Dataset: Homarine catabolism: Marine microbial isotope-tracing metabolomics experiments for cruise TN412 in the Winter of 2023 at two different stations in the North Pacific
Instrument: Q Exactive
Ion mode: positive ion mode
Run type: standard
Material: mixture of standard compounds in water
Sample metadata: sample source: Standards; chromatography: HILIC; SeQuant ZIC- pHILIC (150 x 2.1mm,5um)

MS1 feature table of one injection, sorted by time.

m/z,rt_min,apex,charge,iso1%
102.128,14.30,2.9e4,-,-
155.107,14.30,2.7e4,-,-
308.991,14.32,3.1e4,-,-
112.051,14.33,3.0e4,-,-
95.050,14.35,1.3e5,-,-
132.966,14.35,6.9e4,-,-
76.076,14.35,2.6e4,-,-
166.098,14.36,2.7e4,-,-
86.097,14.38,8.7e4,-,-
138.028,14.38,4.4e4,-,-
95.546,14.38,2.8e4,-,-
116.989,14.41,4.3e4,-,-
416.979,14.41,3.0e4,-,-
415.982,14.43,2.6e4,-,-
60.058,14.44,4.8e4,-,-
197.995,14.44,4.1e4,-,-
336.326,14.44,2.9e4,-,-
502.915,14.44,2.6e4,-,-
272.099,14.46,3.5e4,-,-
98.978,14.47,2.6e4,-,-
94.546,14.49,1.5e5,-,-
198.009,14.49,6.2e4,-,-
156.991,14.49,2.7e4,-,-
454.961,14.49,2.6e4,-,-
95.050,14.50,1.2e5,-,-
98.995,14.50,6.0e4,-,-
257.267,14.50,3.7e4,-,-
113.110,14.52,7.9e4,-,-
124.004,14.52,2.9e4,-,-
503.913,14.52,2.9e4,-,-
90.526,14.53,7.4e4,-,-
192.138,14.53,2.9e4,-,-
647.884,14.53,2.7e4,-,-
149.117,14.53,2.7e4,-,-
152.057,14.56,6.6e4,-,-
200.042,14.58,6.9e4,-,-
427.062,14.58,5.1e4,-,-
353.936,14.58,3.4e4,-,-
111.040,14.59,1.1e5,-,-
127.039,14.61,8.5e4,-,-
94.066,14.61,7.8e4,-,-
324.033,14.61,6.5e4,-,-
225.016,14.61,6.1e4,-,-
229.950,14.61,3.3e4,-,-
144.052,14.61,2.8e4,-,-
261.037,14.63,6.2e4,-,-
369.135,14.63,3.2e4,-,-
340.011,14.63,3.0e4,-,-
101.028,14.63,2.6e4,-,-
94.546,14.64,1.5e5,-,-
95.050,14.64,1.4e5,-,-
98.985,14.64,1.2e5,-,-
278.064,14.64,8.8e4,-,-
113.110,14.64,7.5e4,-,-
273.163,14.64,4.0e4,-,-
324.077,14.64,2.7e4,-,-
334.090,14.64,2.6e4,-,-
115.076,14.64,2.6e4,-,-
502.914,14.64,2.6e4,-,-
73.533,14.66,6.1e4,-,-
207.005,14.66,3.9e4,-,-
91.030,14.66,3.7e4,-,-
95.044,14.67,1.9e5,-,-
243.027,14.67,6.7e4,-,-
82.066,14.67,6.6e4,-,-
251.958,14.67,5.6e4,-,-
378.952,14.67,4.0e4,-,-
271.966,14.67,3.6e4,-,-
79.042,14.67,2.8e4,-,-
121.958,14.67,2.6e4,-,-
744.084,14.69,2.1e5,1,28
294.982,14.69,1.4e5,-,-
372.545,14.69,1.1e5,-,-
570.999,14.69,6.7e4,-,-
269.969,14.69,5.5e4,-,-
348.942,14.69,4.9e4,-,-
508.004,14.69,2.9e4,-,-
529.973,14.70,8.7e4,1,24
332.964,14.70,6.8e4,-,-
368.115,14.70,3.3e4,-,-
80.050,14.72,2.1e5,-,-
61.085,14.72,1.6e5,-,-
376.955,14.72,6.2e4,-,-
143.011,14.72,5.0e4,-,-
334.962,14.72,4.8e4,-,-
253.953,14.72,3.1e4,-,-
308.962,14.73,6.2e4,-,-
373.047,14.73,2.8e4,-,-
331.931,14.73,2.7e4,-,-
132.102,14.73,2.7e4,-,-
95.025,14.75,5.8e4,-,-
383.530,14.75,3.5e4,-,-
766.053,14.75,2.6e4,-,-
229.013,14.76,3.6e4,-,-
336.326,14.76,3.5e4,-,-
126.066,14.76,3.2e4,-,-
101.108,14.76,2.9e4,-,-
165.114,14.76,2.7e4,-,-
201.039,14.78,6.5e4,-,-
283.051,14.78,4.5e4,-,-
162.985,14.78,2.6e4,-,-
102.067,14.80,2.7e4,-,-
95.050,14.81,1.1e5,-,-
340.082,14.81,3.9e4,-,-
247.961,14.83,2.8e4,-,-
113.110,14.86,7.3e4,-,-
352.980,14.86,3.2e4,-,-
248.170,14.86,3.2e4,-,-
101.028,14.86,3.2e4,-,-
105.074,14.87,3.1e4,-,-
123.055,14.89,2.0e5,-,-
216.095,14.89,3.8e4,-,-
140.004,14.90,2.4e5,-,-
221.024,14.90,3.3e4,-,-
169.122,14.90,2.9e4,-,-
111.117,14.92,3.0e4,-,-
437.997,14.93,3.4e4,-,-
244.112,14.95,1.6e5,-,-
240.022,14.95,1.4e5,-,-
113.109,14.95,5.9e4,-,-
112.051,14.95,3.7e4,-,-
253.965,14.95,2.8e4,-,-
114.559,14.97,3.5e4,-,-
122.547,14.97,2.6e4,-,-
143.040,14.98,2.7e4,-,-
101.060,14.98,2.7e4,-,-
101.985,15.00,6.6e4,-,-
64.017,15.00,3.2e4,-,-
97.089,15.00,2.6e4,-,-
496.918,15.01,3.1e4,-,-
308.991,15.01,2.9e4,-,-
254.999,15.01,2.8e4,-,-
140.004,15.03,2.5e5,-,-
102.022,15.03,2.2e5,-,-
116.989,15.03,5.5e4,-,-
101.028,15.03,3.2e4,-,-
212.938,15.03,2.8e4,-,-
218.003,15.03,2.6e4,-,-
542.941,15.03,2.6e4,-,-
77.039,15.04,4.6e4,-,-
134.999,15.04,4.1e4,-,-
94.546,15.06,1.4e5,-,-
96.056,15.07,2.8e4,-,-
226.180,15.07,2.8e4,-,-
256.030,15.09,1.0e5,1,17
72.082,15.09,9.1e4,-,-
112.062,15.09,5.6e4,-,-
274.041,15.09,4.5e4,-,-
307.083,15.10,1.4e5,-,-
113.110,15.10,7.0e4,-,-
140.997,15.10,5.2e4,-,-
635.129,15.10,3.9e4,1,37
318.068,15.10,3.4e4,-,-
130.159,15.12,2.7e4,-,-
167.047,15.14,6.2e4,-,-
101.028,15.14,2.9e4,-,-
113.110,15.15,7.8e4,-,-
297.057,15.15,7.6e4,-,-
95.050,15.17,1.4e5,-,-
193.134,15.17,3.1e4,-,-
400.244,15.17,2.9e4,-,-
346.055,15.18,6.4e4,-,-
328.978,15.18,5.4e4,-,-
203.982,15.18,5.1e4,-,-
329.053,15.18,4.3e4,-,-
75.056,15.21,2.6e5,-,-
221.992,15.21,4.2e4,-,-
245.008,15.23,1.8e5,-,-
218.975,15.23,8.8e4,-,-
260.001,15.23,5.3e4,-,-
140.997,15.23,5.0e4,-,-
224.037,15.23,3.6e4,-,-
364.945,15.23,3.5e4,-,-
245.025,15.23,3.4e4,-,-
247.005,15.23,3.0e4,-,-
101.028,15.24,3.1e4,-,-
300.966,15.24,2.7e4,-,-
187.000,15.26,3.1e4,-,-
304.978,15.26,2.7e4,-,-
244.024,15.27,2.4e5,-,-
221.008,15.27,1.0e5,-,-
260.987,15.27,4.9e4,-,-
60.058,15.27,4.3e4,-,-
282.970,15.27,4.2e4,-,-
299.981,15.27,3.8e4,-,-
286.001,15.27,2.6e4,-,-
119.069,15.29,1.6e5,-,-
258.955,15.29,7.0e4,-,-
224.979,15.29,5.5e4,-,-
110.097,15.29,2.9e4,-,-
242.977,15.30,8.0e4,-,-
276.965,15.30,3.5e4,-,-
284.004,15.32,6.1e4,-,-
244.975,15.32,3.3e4,-,-
357.972,15.32,2.9e4,-,-
75.056,15.34,2.7e5,-,-
348.968,15.34,5.4e4,-,-
246.021,15.34,3.7e4,-,-
140.997,15.40,5.1e4,-,-
72.045,15.40,2.6e4,-,-
